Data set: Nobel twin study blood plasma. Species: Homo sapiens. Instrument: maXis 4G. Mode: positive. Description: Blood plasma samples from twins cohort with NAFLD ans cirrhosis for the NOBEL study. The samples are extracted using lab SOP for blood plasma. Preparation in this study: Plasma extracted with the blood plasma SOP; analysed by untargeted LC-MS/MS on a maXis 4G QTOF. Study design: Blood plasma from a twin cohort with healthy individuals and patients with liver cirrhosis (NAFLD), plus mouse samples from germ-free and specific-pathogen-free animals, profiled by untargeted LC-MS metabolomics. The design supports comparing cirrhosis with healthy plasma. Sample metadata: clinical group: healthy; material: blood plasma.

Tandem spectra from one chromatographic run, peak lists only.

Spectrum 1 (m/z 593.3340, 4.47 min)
mass_to_charge = [89.0591, 104.1045, 125.0006, 132.0827, 184.0749, 211.1252, 271.1389, 286.0502, 298.0512, 343.1681, 344.1697, 445.9764, 463.2488, 468.2452, 533.2622, 572.2965, 591.3268, 593.3398]
intensity = [14, 18, 19, 12, 100, 23, 19, 12, 12, 30, 19, 13, 12, 16, 14, 12, 19, 31]

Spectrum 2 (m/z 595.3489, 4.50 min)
mass_to_charge = [104.1058, 166.0870, 184.0740, 225.1384, 243.0444, 285.1602, 286.1617, 299.1366, 344.1787, 345.1798, 346.1463, 346.1865, 470.2657, 471.2692, 574.3117, 592.3199, 593.3500, 595.3469]
intensity = [10, 7, 23, 6, 5, 25, 6, 5, 10, 51, 6, 12, 47, 18, 8, 18, 10, 100]

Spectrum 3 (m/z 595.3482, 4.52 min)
mass_to_charge = [136.0775, 160.0740, 166.0854, 184.0725, 272.1473, 285.1617, 286.1584, 304.1667, 344.1752, 345.1823, 346.1828, 470.2611, 471.2696, 574.3125, 576.3265, 592.3104, 593.3293, 595.3508]
intensity = [5, 4, 12, 17, 5, 6, 6, 4, 6, 51, 18, 39, 16, 7, 5, 10, 6, 100]

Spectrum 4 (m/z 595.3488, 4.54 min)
mass_to_charge = [104.1072, 125.0005, 129.0983, 143.0031, 166.0848, 184.0708, 258.8875, 271.2098, 345.1801, 346.1824, 470.2697, 550.2104, 564.1866, 574.3069, 576.3385, 592.3295, 593.3354, 595.3464]
intensity = [22, 20, 14, 17, 22, 45, 22, 15, 62, 14, 35, 14, 13, 14, 17, 61, 29, 100]

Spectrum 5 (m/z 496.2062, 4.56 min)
mass_to_charge = [124.0854, 152.0688, 183.1183, 213.1305, 225.0767, 227.0824, 228.0847, 228.8996, 243.1134, 244.1157, 255.1197, 256.1187, 268.1035, 285.1245, 301.1191, 303.1354, 343.0718, 405.1785]
intensity = [17, 20, 16, 16, 18, 30, 21, 16, 44, 24, 17, 17, 20, 24, 30, 100, 17, 20]

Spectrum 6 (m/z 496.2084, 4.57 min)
mass_to_charge = [102.0636, 152.0735, 166.0830, 199.0845, 227.9855, 228.0844, 237.1175, 243.1131, 265.0040, 285.1237, 286.1296, 301.1175, 302.1253, 303.1321, 304.1400, 304.3329, 407.0702, 455.1441]
intensity = [16, 22, 14, 12, 13, 23, 13, 25, 14, 13, 30, 56, 32, 100, 24, 13, 15, 13]

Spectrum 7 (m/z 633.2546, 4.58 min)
mass_to_charge = [120.0610, 136.0729, 184.0742, 186.1172, 187.0604, 240.1225, 259.1036, 271.1405, 299.1043, 299.1328, 370.9411, 421.1268, 427.1471, 428.7344, 473.9095, 491.9551, 616.2585, 633.2532]
intensity = [15, 19, 43, 14, 15, 14, 14, 23, 17, 26, 16, 15, 20, 17, 14, 17, 23, 100]

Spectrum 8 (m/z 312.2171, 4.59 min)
mass_to_charge = [80.9495, 83.0865, 85.0280, 99.0419, 107.0877, 109.1002, 133.1019, 147.9564, 196.0248, 226.0338, 228.0332, 251.1404, 253.1462, 272.9726, 280.1433, 285.9202, 303.7969, 312.2196]
intensity = [3, 3, 42, 2, 5, 10, 3, 3, 3, 3, 3, 2, 4, 2, 3, 3, 3, 100]

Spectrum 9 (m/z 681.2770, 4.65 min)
mass_to_charge = [148.0764, 150.0492, 164.1010, 187.0880, 188.0827, 190.0874, 205.0973, 206.0945, 284.1114, 297.1226, 299.1389, 301.1203, 427.1492, 442.1573, 518.6041, 649.2505, 650.2549, 681.2830]
intensity = [19, 13, 15, 13, 22, 16, 33, 11, 14, 12, 14, 21, 12, 12, 11, 100, 38, 55]

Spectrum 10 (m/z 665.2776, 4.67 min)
mass_to_charge = [124.9362, 134.0690, 136.9299, 147.0669, 148.0762, 156.0770, 208.0855, 250.9453, 289.1121, 301.1190, 306.0816, 306.9576, 307.0927, 329.1477, 333.1432, 349.1437, 500.2089, 540.8128]
intensity = [16, 19, 17, 16, 32, 100, 21, 19, 17, 23, 18, 17, 21, 17, 46, 20, 17, 17]

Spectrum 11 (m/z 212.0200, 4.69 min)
mass_to_charge = [86.0595, 123.0775, 125.9860, 126.9999, 137.1017, 143.9943, 146.9969, 147.9588, 162.0060, 167.9943, 169.9900, 184.0806, 193.0359, 193.1237, 194.0110, 194.1012, 195.1408, 196.0769]
intensity = [37, 29, 39, 79, 57, 58, 44, 36, 30, 100, 43, 56, 43, 34, 61, 36, 43, 42]

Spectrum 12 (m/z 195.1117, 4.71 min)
mass_to_charge = [83.9297, 107.0484, 113.9587, 121.0398, 125.0626, 131.0800, 135.0422, 135.0834, 136.0549, 138.0664, 152.9731, 153.0116, 162.0423, 165.0012, 169.0841, 177.0943, 180.9069, 195.1142]
intensity = [25, 41, 27, 27, 31, 25, 59, 30, 21, 100, 38, 22, 37, 35, 30, 26, 28, 96]

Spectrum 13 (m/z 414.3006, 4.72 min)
mass_to_charge = [99.9837, 130.0238, 142.9390, 147.0661, 164.1506, 219.0375, 240.1664, 254.1463, 257.1939, 282.0410, 285.1392, 316.1946, 321.2570, 339.2714, 349.2252, 355.0825, 358.9775, 414.3049]
intensity = [25, 25, 34, 23, 21, 22, 24, 23, 30, 37, 22, 22, 59, 22, 23, 25, 23, 100]

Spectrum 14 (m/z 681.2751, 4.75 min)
mass_to_charge = [100.9925, 176.1178, 185.0991, 226.1151, 239.1154, 244.8813, 273.0888, 299.1410, 300.1360, 340.1351, 354.6979, 392.1293, 410.1521, 429.1653, 430.1675, 461.2173, 538.5658, 649.2413]
intensity = [17, 20, 17, 18, 17, 17, 19, 100, 55, 17, 24, 18, 17, 31, 18, 17, 18, 24]

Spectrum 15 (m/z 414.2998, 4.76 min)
mass_to_charge = [108.0928, 121.0685, 121.1030, 133.1062, 145.0165, 145.1032, 169.9712, 172.0807, 177.1322, 209.0518, 222.2282, 225.0277, 271.0717, 277.0912, 287.1096, 299.1269, 322.2624, 414.3033]
intensity = [18, 22, 19, 20, 21, 20, 16, 17, 22, 18, 16, 17, 17, 15, 16, 19, 15, 100]

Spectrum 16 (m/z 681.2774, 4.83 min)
mass_to_charge = [225.1040, 227.1213, 240.1233, 241.1257, 254.1144, 267.1126, 269.1290, 271.1425, 285.1277, 299.1388, 300.1432, 323.1409, 336.1084, 369.1371, 429.1671, 430.1692, 649.2524, 650.2650]
intensity = [7, 6, 6, 5, 5, 6, 7, 14, 9, 100, 31, 5, 5, 5, 82, 36, 12, 5]

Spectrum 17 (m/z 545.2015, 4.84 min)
mass_to_charge = [147.1110, 174.0983, 215.0262, 233.1509, 257.0729, 257.0958, 268.0890, 342.1339, 366.0911, 374.2311, 377.0896, 394.1057, 451.4862, 472.1742, 492.8818, 498.4903, 507.5034, 545.1971]
intensity = [18, 18, 21, 15, 21, 27, 21, 19, 19, 24, 35, 18, 18, 20, 17, 37, 31, 100]

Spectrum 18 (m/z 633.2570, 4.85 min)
mass_to_charge = [104.1058, 124.9998, 174.0914, 184.0768, 189.1030, 255.1134, 270.1113, 284.1175, 299.1413, 300.1365, 301.1169, 302.1324, 315.1299, 340.1023, 345.1501, 385.3058, 615.2382, 633.2596]
intensity = [14, 11, 17, 22, 15, 19, 13, 17, 51, 22, 16, 12, 12, 11, 11, 22, 14, 100]

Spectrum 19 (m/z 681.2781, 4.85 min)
mass_to_charge = [183.0922, 185.8365, 268.1221, 286.1340, 299.0431, 299.1410, 300.1383, 345.1566, 400.0416, 427.2966, 428.1823, 429.1679, 430.1699, 432.1732, 436.3625, 437.7108, 629.2442, 650.2548]
intensity = [23, 22, 27, 31, 20, 100, 53, 21, 19, 23, 23, 95, 46, 19, 21, 21, 21, 28]

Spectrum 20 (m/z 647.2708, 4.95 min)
mass_to_charge = [215.1272, 225.1045, 229.0950, 253.0939, 271.1102, 272.1108, 283.1059, 299.1391, 300.1409, 313.1182, 314.1168, 315.1328, 325.1194, 327.1366, 329.1458, 551.9000, 629.2697, 647.2734]
intensity = [15, 20, 19, 29, 39, 15, 49, 54, 22, 86, 22, 20, 34, 17, 25, 14, 20, 100]

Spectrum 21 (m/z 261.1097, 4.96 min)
mass_to_charge = [136.9394, 144.0737, 144.9933, 147.9778, 151.0768, 167.0205, 173.0587, 179.1501, 193.9932, 196.9630, 199.0079, 202.1003, 207.0997, 215.0350, 219.9386, 243.1604, 249.0219, 261.1117]
intensity = [9, 14, 8, 7, 19, 8, 9, 12, 10, 7, 8, 9, 7, 10, 7, 9, 8, 100]

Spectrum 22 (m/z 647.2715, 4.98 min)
mass_to_charge = [104.1079, 225.1008, 241.0960, 253.0955, 255.1163, 273.1234, 299.1370, 301.1180, 313.1183, 314.1214, 329.1518, 331.1312, 427.1492, 445.1698, 616.2477, 629.2566, 645.2534, 647.2731]
intensity = [16, 15, 15, 28, 17, 15, 46, 18, 41, 14, 23, 22, 13, 22, 18, 27, 19, 100]

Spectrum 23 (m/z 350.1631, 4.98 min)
mass_to_charge = [84.0791, 100.0864, 109.0570, 133.1024, 138.0350, 141.0221, 148.9889, 181.1314, 192.0323, 202.0178, 221.0069, 230.1828, 237.0196, 238.0361, 247.1244, 267.1237, 289.1501, 350.1589]
intensity = [12, 16, 17, 14, 15, 12, 38, 16, 19, 22, 14, 14, 15, 100, 13, 15, 12, 68]

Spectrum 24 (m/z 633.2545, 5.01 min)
mass_to_charge = [144.0796, 152.0643, 160.0838, 174.0911, 184.0679, 189.1017, 217.1270, 226.0973, 241.0960, 255.1131, 267.0860, 273.1293, 299.1380, 303.1280, 333.1445, 444.2177, 508.2188, 633.2481]
intensity = [35, 35, 21, 43, 27, 34, 24, 27, 27, 27, 37, 43, 100, 33, 55, 28, 22, 93]

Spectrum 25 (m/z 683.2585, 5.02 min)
mass_to_charge = [133.1045, 187.0892, 190.0859, 215.0792, 229.1011, 266.1100, 271.1101, 299.1026, 315.1005, 333.1499, 461.1543, 512.2016, 529.2163, 630.2539, 631.2375, 649.2491, 650.2716, 683.2651]
intensity = [25, 32, 33, 25, 30, 32, 46, 27, 29, 35, 29, 27, 28, 46, 24, 100, 34, 25]

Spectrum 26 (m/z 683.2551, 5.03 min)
mass_to_charge = [162.0580, 189.0988, 190.0866, 205.0905, 227.1219, 229.0918, 241.0951, 255.1095, 299.1439, 315.1330, 317.1105, 333.1407, 443.1354, 461.1587, 529.2070, 649.2501, 650.2477, 681.2772]
intensity = [28, 29, 31, 42, 28, 40, 32, 27, 32, 27, 58, 30, 27, 33, 76, 100, 27, 74]

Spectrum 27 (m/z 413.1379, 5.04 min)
mass_to_charge = [121.0998, 142.9382, 162.0573, 163.1500, 179.0021, 183.0315, 188.0679, 212.9208, 271.2086, 321.0970, 335.1682, 338.2086, 352.9435, 381.1381, 383.0996, 390.1055, 394.1196, 413.1434]
intensity = [15, 100, 12, 12, 15, 12, 13, 12, 15, 12, 13, 17, 13, 14, 14, 19, 14, 23]

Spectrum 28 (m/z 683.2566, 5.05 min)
mass_to_charge = [157.1043, 172.0748, 173.0765, 190.0877, 228.1110, 230.1049, 233.0916, 257.0852, 271.1045, 315.0978, 333.1538, 462.1567, 529.2047, 547.2259, 629.2302, 649.2535, 650.2685, 681.2845]
intensity = [43, 28, 32, 40, 29, 31, 37, 35, 52, 100, 53, 29, 38, 37, 38, 56, 49, 72]

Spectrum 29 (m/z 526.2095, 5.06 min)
mass_to_charge = [120.0797, 145.0975, 150.0517, 172.9452, 213.9744, 225.0894, 299.1532, 383.2096, 407.1225, 425.1335, 430.3028, 441.4115, 443.1393, 444.1414, 483.1714, 484.1735, 486.1696, 507.4932]
intensity = [12, 12, 13, 13, 15, 12, 13, 13, 35, 33, 40, 13, 100, 12, 12, 15, 25, 13]

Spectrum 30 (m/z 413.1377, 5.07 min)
mass_to_charge = [77.0194, 131.8392, 142.9384, 144.0426, 150.0464, 160.1178, 180.0762, 207.1221, 232.9881, 253.1955, 254.2010, 307.0783, 329.0479, 346.2273, 352.1692, 371.1775, 411.1950, 413.1357]
intensity = [11, 11, 100, 11, 12, 10, 10, 17, 11, 28, 12, 11, 11, 14, 14, 14, 11, 12]

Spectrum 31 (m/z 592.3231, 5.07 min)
mass_to_charge = [104.1061, 124.9998, 149.0119, 156.9484, 184.0729, 185.0750, 215.9087, 255.2164, 271.2034, 335.0638, 419.1009, 443.1407, 449.0013, 526.2137, 545.1905, 573.2802, 590.2980, 592.3280]
intensity = [48, 17, 10, 10, 100, 23, 10, 15, 18, 11, 11, 12, 10, 16, 17, 13, 26, 78]

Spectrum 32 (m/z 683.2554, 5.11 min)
mass_to_charge = [162.0917, 190.0860, 205.0946, 217.0954, 241.0990, 287.1023, 313.1163, 315.0964, 317.1158, 333.1464, 344.1289, 461.1591, 479.1656, 511.2068, 529.2016, 547.2171, 548.1954, 683.2622]
intensity = [37, 82, 29, 30, 26, 26, 30, 38, 31, 100, 27, 48, 27, 40, 42, 44, 23, 38]

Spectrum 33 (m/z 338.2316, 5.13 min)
mass_to_charge = [85.0269, 93.0533, 93.0687, 107.0454, 131.0910, 135.1187, 145.0526, 203.1398, 213.1271, 221.1383, 233.1839, 234.2061, 241.9530, 264.0312, 277.0559, 278.9611, 308.0920, 338.2342]
intensity = [10, 4, 11, 5, 5, 11, 5, 6, 5, 5, 5, 5, 5, 7, 6, 5, 6, 100]

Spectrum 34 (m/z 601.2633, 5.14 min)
mass_to_charge = [124.9965, 127.0253, 155.0467, 184.0722, 299.0682, 299.1403, 300.1471, 303.1285, 371.2918, 373.2718, 379.2105, 428.3309, 499.2215, 564.3055, 583.2554, 598.3054, 599.2198, 601.2696]
intensity = [22, 15, 15, 100, 14, 77, 32, 28, 13, 17, 16, 13, 17, 17, 14, 28, 13, 19]

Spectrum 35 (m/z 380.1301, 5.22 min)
mass_to_charge = [137.0928, 181.0447, 181.0853, 182.0903, 184.0712, 197.1127, 199.0669, 211.0613, 223.0964, 224.0986, 233.0450, 235.0629, 253.0764, 271.0831, 281.0125, 312.0823, 315.0728, 341.0287]
intensity = [9, 10, 100, 20, 8, 11, 9, 8, 50, 10, 8, 11, 21, 57, 8, 8, 33, 8]

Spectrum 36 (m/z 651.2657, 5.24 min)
mass_to_charge = [142.9358, 175.0922, 216.1201, 255.1101, 285.1161, 299.1449, 301.1167, 303.1378, 330.1287, 427.1564, 429.1642, 461.1445, 461.1874, 464.1861, 536.9799, 631.2373, 649.2553, 651.2625]
intensity = [19, 12, 11, 12, 15, 12, 44, 12, 11, 22, 12, 12, 12, 12, 11, 19, 17, 100]

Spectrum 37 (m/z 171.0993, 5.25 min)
mass_to_charge = [84.9616, 95.0863, 105.0050, 111.0763, 115.0768, 125.0483, 126.9973, 129.0378, 129.0651, 130.0684, 139.9868, 140.9531, 143.0723, 149.0828, 149.9359, 154.0923, 165.0053, 171.0988]
intensity = [6, 10, 10, 8, 10, 13, 6, 7, 9, 10, 6, 12, 7, 8, 10, 10, 8, 100]

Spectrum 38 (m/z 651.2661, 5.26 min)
mass_to_charge = [168.0830, 175.0916, 191.0924, 255.1144, 284.1175, 300.1464, 301.1178, 317.1082, 333.1389, 427.1412, 428.1826, 553.1754, 615.2459, 617.2465, 633.2538, 634.2487, 649.2633, 651.2628]
intensity = [20, 21, 27, 39, 20, 25, 25, 21, 27, 23, 24, 22, 28, 21, 27, 31, 24, 100]

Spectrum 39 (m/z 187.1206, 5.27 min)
mass_to_charge = [84.9572, 111.0509, 120.0512, 125.9844, 127.0414, 144.0075, 145.0196, 145.1029, 145.9552, 148.0505, 148.1181, 153.1135, 162.0042, 165.0722, 174.0775, 181.0411, 181.9518, 187.1225]
intensity = [35, 13, 11, 14, 10, 11, 11, 11, 15, 14, 11, 12, 22, 11, 13, 11, 12, 100]

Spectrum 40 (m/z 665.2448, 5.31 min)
mass_to_charge = [163.0848, 187.0902, 188.0711, 190.0762, 205.0935, 243.1159, 287.1414, 298.1100, 299.1374, 315.0977, 315.1360, 316.1384, 333.1064, 414.3059, 511.2106, 529.2032, 530.2122, 665.2506]
intensity = [24, 28, 36, 17, 21, 20, 24, 19, 23, 61, 74, 17, 100, 23, 20, 25, 32, 21]

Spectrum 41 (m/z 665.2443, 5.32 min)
mass_to_charge = [129.1013, 172.0738, 187.0868, 188.0702, 232.0860, 233.0878, 243.1151, 269.0901, 287.1373, 299.1035, 315.1002, 315.1329, 316.1371, 333.1057, 341.1075, 353.2146, 529.2186, 530.2115]
intensity = [28, 15, 23, 23, 29, 14, 15, 21, 20, 17, 47, 100, 14, 59, 14, 14, 44, 23]

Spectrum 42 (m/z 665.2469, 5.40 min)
mass_to_charge = [136.0738, 148.0783, 159.0925, 213.0951, 233.0939, 243.1137, 291.0969, 315.0978, 315.1312, 333.1076, 443.1448, 444.1639, 511.2006, 528.2115, 529.1993, 631.2324, 651.7924, 665.2504]
intensity = [24, 23, 22, 34, 39, 32, 40, 51, 94, 26, 74, 22, 52, 39, 100, 30, 31, 37]

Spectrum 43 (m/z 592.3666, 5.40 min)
mass_to_charge = [85.0292, 104.1059, 124.9951, 159.0260, 163.0134, 184.0742, 217.0338, 219.2178, 240.1015, 351.2363, 415.2723, 416.3471, 482.9607, 501.1875, 517.1873, 528.2142, 537.3460, 590.3126]
intensity = [18, 23, 12, 15, 15, 100, 11, 11, 20, 13, 11, 20, 12, 11, 11, 13, 13, 45]

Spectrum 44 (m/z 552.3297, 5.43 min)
mass_to_charge = [86.0972, 87.0971, 104.1060, 124.9991, 143.8302, 184.0345, 184.0732, 185.0791, 186.0896, 228.9680, 240.9648, 277.2150, 412.2072, 452.2500, 483.0993, 534.3205, 535.3142, 552.3322]
intensity = [5, 4, 60, 16, 5, 8, 100, 5, 5, 4, 4, 4, 11, 5, 5, 33, 9, 90]

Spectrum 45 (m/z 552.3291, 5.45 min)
mass_to_charge = [79.0543, 86.0944, 104.1073, 105.1075, 124.9998, 143.0166, 166.0619, 184.0727, 185.0804, 189.1290, 258.1064, 357.0747, 381.9717, 394.2057, 412.2175, 516.2999, 534.3169, 552.3318]
intensity = [4, 8, 68, 5, 15, 3, 3, 98, 8, 4, 8, 4, 4, 5, 3, 9, 13, 100]

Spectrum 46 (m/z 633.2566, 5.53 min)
mass_to_charge = [184.0741, 191.9700, 196.1014, 217.0971, 225.1013, 229.0961, 240.1244, 251.0818, 299.1404, 300.1437, 301.1332, 326.1263, 427.1349, 428.1574, 429.1717, 575.2482, 631.2894, 633.2535]
intensity = [8, 6, 7, 5, 11, 6, 6, 7, 100, 24, 6, 8, 8, 6, 10, 5, 9, 26]

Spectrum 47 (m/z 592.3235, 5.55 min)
mass_to_charge = [80.9488, 83.0201, 86.0939, 93.0681, 104.1060, 125.0033, 159.1139, 184.0741, 185.0786, 241.1940, 396.2729, 414.2993, 438.2334, 491.5570, 524.8525, 533.2468, 574.3148, 592.3308]
intensity = [6, 7, 7, 8, 18, 19, 9, 100, 9, 7, 6, 16, 8, 9, 7, 6, 9, 67]

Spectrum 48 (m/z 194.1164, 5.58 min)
mass_to_charge = [83.0075, 107.0884, 109.0626, 114.0897, 115.9992, 123.1173, 130.9993, 135.0438, 136.0487, 137.0333, 138.0669, 139.0698, 148.9881, 161.9201, 164.0751, 164.9747, 177.0061, 194.1166]
intensity = [14, 8, 5, 20, 19, 17, 20, 77, 16, 20, 34, 15, 18, 6, 24, 17, 15, 100]

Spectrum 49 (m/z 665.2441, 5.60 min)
mass_to_charge = [84.0793, 120.0789, 129.1001, 148.0761, 188.0730, 205.0957, 281.1256, 315.0960, 315.1320, 333.1125, 425.1318, 496.1735, 528.1937, 529.2003, 631.2365, 632.2510, 647.2324, 665.2421]
intensity = [24, 29, 22, 22, 47, 42, 20, 57, 50, 69, 20, 36, 26, 36, 100, 37, 22, 25]

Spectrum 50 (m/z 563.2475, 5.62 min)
mass_to_charge = [101.0579, 129.1026, 136.9217, 162.0597, 184.0728, 208.0321, 222.8893, 234.0745, 262.9785, 281.1591, 308.1692, 349.2198, 369.2260, 386.2160, 387.2138, 388.2172, 413.0963, 542.3195]
intensity = [16, 31, 17, 18, 46, 17, 21, 17, 16, 16, 17, 19, 19, 19, 100, 23, 23, 15]

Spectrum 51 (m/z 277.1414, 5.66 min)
mass_to_charge = [117.0000, 133.1423, 146.1011, 183.0394, 185.0476, 193.0050, 197.0544, 200.0558, 203.1353, 224.1063, 234.0634, 277.1422]
intensity = [7, 5, 5, 6, 2, 6, 3, 8, 8, 5, 7, 100]

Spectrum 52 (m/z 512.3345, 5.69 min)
mass_to_charge = [76.0365, 84.0458, 125.0011, 149.1300, 157.0959, 184.0727, 185.0772, 211.1493, 215.1096, 235.1725, 240.1322, 297.1206, 299.2319, 300.2540, 311.2762, 324.1230, 510.3199, 512.3362]
intensity = [5, 4, 4, 4, 3, 100, 7, 4, 3, 3, 3, 3, 6, 3, 4, 3, 3, 54]

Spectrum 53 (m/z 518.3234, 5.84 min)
mass_to_charge = [104.1078, 123.0406, 177.0883, 184.0759, 185.0801, 191.0327, 259.1286, 263.1267, 295.1577, 309.1392, 338.9683, 340.9280, 345.6519, 388.9776, 409.0896, 416.3309, 436.2356, 518.3298]
intensity = [40, 14, 15, 53, 22, 16, 18, 14, 14, 17, 16, 16, 15, 14, 20, 14, 18, 100]

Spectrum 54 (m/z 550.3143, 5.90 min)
mass_to_charge = [104.1066, 120.0789, 125.0010, 166.0590, 184.0726, 209.1925, 259.2643, 294.0586, 331.1594, 374.2719, 441.1898, 450.2247, 475.0361, 488.2862, 489.2747, 532.2991, 548.2825, 550.3171]
intensity = [22, 4, 7, 5, 82, 4, 3, 3, 7, 7, 3, 6, 3, 4, 3, 14, 4, 100]

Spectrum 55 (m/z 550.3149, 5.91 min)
mass_to_charge = [104.1077, 105.1158, 115.9581, 152.9819, 163.1146, 184.0716, 185.0786, 229.9170, 244.8076, 271.1785, 303.1175, 375.1561, 409.1840, 449.0202, 526.9949, 527.9902, 548.0876, 550.3173]
intensity = [33, 6, 7, 7, 6, 65, 8, 8, 7, 6, 6, 6, 12, 6, 6, 6, 6, 100]

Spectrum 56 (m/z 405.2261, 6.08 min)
mass_to_charge = [98.9822, 101.0958, 105.0668, 107.0831, 121.0680, 126.0200, 150.1081, 199.0143, 204.9692, 205.0874, 225.9271, 234.0667, 239.0913, 379.1925, 385.0290, 387.2142, 403.2196, 405.2239]
intensity = [5, 6, 6, 8, 6, 6, 6, 6, 8, 7, 6, 6, 6, 7, 7, 7, 10, 100]

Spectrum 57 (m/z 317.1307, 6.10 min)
mass_to_charge = [81.0677, 118.0664, 122.9742, 164.0887, 172.1104, 190.0911, 191.0813, 205.1030, 209.0787, 211.1296, 226.1062, 240.1229, 257.1118, 258.1111, 271.1107, 290.1162, 299.1345, 300.1456]
intensity = [36, 38, 25, 29, 27, 39, 24, 25, 24, 25, 32, 46, 50, 33, 28, 29, 100, 57]

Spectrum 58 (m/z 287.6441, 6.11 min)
mass_to_charge = [104.1082, 118.9195, 136.9292, 139.0326, 145.1015, 148.0375, 150.1366, 162.9461, 167.0178, 180.2038, 184.0709, 185.0777, 188.0738, 209.1175, 240.1089, 260.1345, 269.1144, 279.1386]
intensity = [33, 35, 21, 24, 23, 25, 24, 28, 23, 26, 61, 23, 21, 21, 61, 24, 23, 100]

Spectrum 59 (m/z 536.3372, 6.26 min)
mass_to_charge = [86.0948, 97.1036, 104.1085, 125.0000, 152.0683, 166.0573, 181.1620, 184.0728, 185.0717, 229.0787, 406.2939, 438.0813, 486.2720, 518.2466, 518.3188, 519.3311, 519.3828, 534.3219]
intensity = [10, 7, 12, 10, 4, 4, 4, 100, 7, 4, 4, 5, 5, 6, 47, 13, 5, 31]

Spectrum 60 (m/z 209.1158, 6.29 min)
mass_to_charge = [123.0378, 135.0442, 137.0522, 139.0372, 140.0459, 143.9930, 153.0547, 154.0573, 165.0733, 167.1100, 172.0771, 181.0600, 184.9744, 209.1176]
intensity = [1, 7, 3, 10, 2, 3, 20, 5, 2, 2, 3, 3, 2, 100]

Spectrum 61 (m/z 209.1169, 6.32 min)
mass_to_charge = [93.0685, 111.0452, 125.9868, 130.9980, 131.0940, 135.0439, 136.0470, 137.0261, 139.0399, 143.9974, 147.1165, 150.0672, 151.0497, 152.0602, 153.0557, 154.0542, 162.0642, 209.1185]
intensity = [1, 2, 2, 2, 1, 11, 5, 1, 10, 1, 2, 2, 2, 1, 13, 2, 3, 100]

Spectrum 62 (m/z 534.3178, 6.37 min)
mass_to_charge = [86.0946, 104.1065, 105.1076, 124.9998, 184.0732, 185.0755, 258.1150, 309.1771, 355.1884, 438.9717, 486.2115, 516.3101, 518.3280, 519.3217, 531.1081, 531.2185, 532.2238, 534.3232]
intensity = [4, 31, 4, 11, 100, 12, 2, 4, 15, 3, 4, 6, 10, 3, 3, 40, 18, 78]

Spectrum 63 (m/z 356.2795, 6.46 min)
mass_to_charge = [83.0864, 85.0274, 97.1027, 107.0860, 135.1170, 144.1010, 186.1310, 193.0968, 239.1695, 255.0864, 267.9985, 297.2166, 299.1578, 302.8904, 313.0652, 316.1517, 341.2512, 356.2824]
intensity = [5, 32, 10, 6, 4, 6, 4, 5, 4, 8, 4, 5, 5, 4, 4, 4, 4, 100]

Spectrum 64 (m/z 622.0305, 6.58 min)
mass_to_charge = [204.9702, 212.9139, 227.9269, 243.9452, 247.9324, 248.9151, 267.9424, 271.9318, 274.9275, 289.9410, 291.9276, 331.9502, 393.9717, 475.9876, 540.0028, 541.0077, 558.0235, 622.0291]
intensity = [3, 6, 4, 3, 4, 3, 3, 3, 3, 3, 3, 4, 5, 4, 12, 4, 3, 100]

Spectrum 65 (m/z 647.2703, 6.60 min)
mass_to_charge = [115.0407, 188.0691, 189.1005, 190.0855, 207.1139, 227.1136, 239.1194, 256.1192, 269.0930, 271.1418, 284.1117, 299.1378, 300.1418, 349.1436, 411.1537, 441.1789, 443.1716, 647.2734]
intensity = [5, 7, 5, 4, 5, 5, 8, 7, 5, 7, 4, 100, 11, 8, 5, 7, 5, 32]

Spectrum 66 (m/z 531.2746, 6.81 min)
mass_to_charge = [81.0324, 111.0438, 113.0608, 116.0538, 119.0853, 120.0913, 133.0634, 135.0779, 157.1033, 263.1280, 264.1283, 307.1230, 397.1967, 411.1778, 416.2202, 531.2739]
intensity = [2, 4, 2, 2, 100, 3, 15, 9, 3, 6, 3, 4, 3, 2, 2, 15]

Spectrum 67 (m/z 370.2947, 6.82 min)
mass_to_charge = [85.0277, 109.0990, 131.0017, 138.0985, 139.0801, 149.1303, 165.1242, 191.1811, 192.1479, 207.0778, 239.1801, 272.2060, 282.0001, 293.2085, 300.0876, 311.2283, 346.8915, 370.2963]
intensity = [48, 5, 6, 4, 5, 5, 5, 6, 5, 4, 5, 4, 4, 4, 8, 18, 5, 100]

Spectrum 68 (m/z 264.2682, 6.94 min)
mass_to_charge = [93.0687, 96.0782, 126.1251, 149.0254, 151.0648, 157.1200, 161.0874, 164.0226, 176.8912, 179.0804, 181.0140, 190.9979, 197.0525, 209.0302, 217.1479, 245.1331, 247.1919, 264.2697]
intensity = [15, 14, 18, 17, 14, 14, 12, 13, 13, 11, 19, 10, 24, 12, 11, 19, 11, 100]

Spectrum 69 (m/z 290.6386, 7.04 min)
mass_to_charge = [86.0969, 118.9209, 124.9989, 130.0225, 136.9310, 177.0618, 181.0282, 184.0714, 191.1067, 193.1385, 211.9372, 216.9881, 233.0625, 240.0995, 241.1074, 259.0759, 261.1037, 275.2000]
intensity = [28, 27, 38, 21, 35, 14, 22, 95, 16, 14, 13, 13, 15, 100, 42, 13, 24, 16]

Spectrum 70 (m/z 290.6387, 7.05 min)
mass_to_charge = [86.0954, 119.0163, 119.0833, 124.9975, 131.0027, 136.9377, 143.0860, 162.9471, 166.0661, 180.9561, 181.0177, 184.0728, 193.1014, 198.9672, 218.0552, 240.0991, 280.8101, 282.1363]
intensity = [46, 7, 8, 31, 11, 13, 7, 20, 8, 22, 13, 100, 10, 12, 7, 38, 8, 9]

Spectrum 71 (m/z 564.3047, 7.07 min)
mass_to_charge = [79.0546, 86.0952, 87.0995, 95.0828, 104.1045, 107.0889, 146.9816, 239.1862, 267.0976, 339.2710, 373.1893, 416.3585, 505.2291, 506.2342, 561.2993, 561.8165, 562.3109, 564.3090]
intensity = [9, 14, 7, 7, 11, 9, 50, 6, 7, 6, 6, 8, 53, 22, 25, 8, 6, 100]

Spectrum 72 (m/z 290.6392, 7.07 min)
mass_to_charge = [83.0727, 86.0941, 104.1107, 118.9199, 122.0597, 124.9979, 136.9312, 181.0255, 184.0710, 211.9446, 214.1180, 223.0389, 223.0637, 224.0654, 240.0981, 254.1239, 261.1054, 282.1303]
intensity = [20, 49, 43, 20, 20, 56, 31, 58, 38, 26, 21, 20, 25, 24, 100, 37, 23, 25]

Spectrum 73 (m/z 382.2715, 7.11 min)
mass_to_charge = [81.0710, 83.0844, 95.0834, 97.1020, 111.1203, 151.1103, 162.8655, 255.2705, 264.2698, 266.2846, 267.2802, 283.9731, 284.2954, 285.2969, 340.7641, 363.2354, 364.2545, 382.2731]
intensity = [3, 4, 7, 6, 6, 4, 3, 4, 8, 56, 9, 3, 100, 30, 3, 4, 7, 71]

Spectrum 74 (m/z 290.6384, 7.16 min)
mass_to_charge = [86.0975, 104.1065, 112.9907, 118.9191, 124.9971, 131.0012, 136.9307, 162.9461, 167.0446, 180.9555, 184.0726, 198.9665, 210.9673, 228.9775, 240.1032, 244.0259, 261.1003, 282.1381]
intensity = [26, 62, 21, 24, 33, 18, 21, 44, 16, 23, 100, 17, 17, 16, 41, 15, 12, 16]
